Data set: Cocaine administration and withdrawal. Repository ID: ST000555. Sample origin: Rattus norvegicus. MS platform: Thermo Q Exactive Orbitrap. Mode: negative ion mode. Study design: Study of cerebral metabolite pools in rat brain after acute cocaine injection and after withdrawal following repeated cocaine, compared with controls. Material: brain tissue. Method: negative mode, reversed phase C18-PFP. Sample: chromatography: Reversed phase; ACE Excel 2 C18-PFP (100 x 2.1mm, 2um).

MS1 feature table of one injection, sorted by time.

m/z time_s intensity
322.4 372 9.2e3
948.8 372 9.1e3
426.4 372 7.7e3
820.0 372 7.7e3
997.4 372 6.9e3
732.8 372 6.6e3
784.7 372 6.0e3
744.7 372 5.5e3
959.1 372 3.3e4
894.4 372 2.4e4
730.3 372 2.3e4
916.3 372 2.3e4
972.5 372 1.8e4
930.5 372 1.6e4
982.9 372 1.0e4
813.7 372 8.4e3
999.4 372 8.2e3
828.7 372 7.9e3
807.1 372 7.7e3
771.9 372 5.3e3
619.1 372 5.2e3
898.2 373 3.1e4
945.1 373 1.6e4
329.2 373 1.6e4
884.3 373 1.6e4
992.8 373 1.0e4
984.7 373 9.7e3
923.1 373 7.9e3
851.5 373 6.9e3
867.7 373 5.1e3
859.8 373 3.4e4
970.2 373 2.4e4
398.8 373 1.9e4
985.8 373 1.7e4
952.3 373 1.5e4
870.3 373 1.2e4
962.4 373 1.1e4
372.6 373 1.1e4
822.5 373 1.0e4
808.3 373 7.9e3
373.2 373 7.2e3
693.6 373 7.0e3
549.5 373 6.8e3
949.5 373 6.8e3
712.6 373 6.7e3
785.5 373 5.8e3
669.5 373 5.7e3
825.5 373 5.6e3
795.4 373 5.4e3
636.6 373 5.1e3
980.8 374 3.4e4
836.5 374 2.5e4
354.9 374 1.7e4
966.8 374 1.4e4
909.3 374 1.4e4
834.8 374 1.2e4
941.5 374 1.2e4
937.0 374 1.2e4
992.4 374 1.2e4
988.7 374 8.7e3
951.1 374 7.8e3
713.9 374 5.9e3
755.9 374 5.4e3
938.9 374 1.7e4
845.9 374 1.0e4
994.0 374 1.0e4
730.6 374 9.8e3
919.5 374 9.8e3
995.6 374 9.3e3
339.3 374 7.2e3
913.6 374 7.0e3
794.9 374 6.6e3
839.9 374 5.6e3
701.9 374 5.1e3
965.2 375 1.8e4
961.6 375 1.3e4
879.4 375 1.2e4
974.7 375 1.1e4
827.7 375 1.1e4
994.6 375 8.1e3
923.6 375 7.4e3
749.7 375 6.7e3
703.8 375 6.7e3
819.0 375 6.5e3
806.1 375 5.6e3
151.0 375 5.0e3
844.6 375 8.3e3
764.6 375 7.3e3
691.6 375 5.4e3
802.5 375 5.4e3
250.8 376 2.5e4
506.9 376 1.3e4
824.8 376 1.3e4
166.9 376 1.1e4
742.9 376 9.1e3
286.9 376 9.0e3
264.6 376 7.5e3
454.6 376 6.9e3
754.0 376 6.4e3
348.9 376 5.8e3
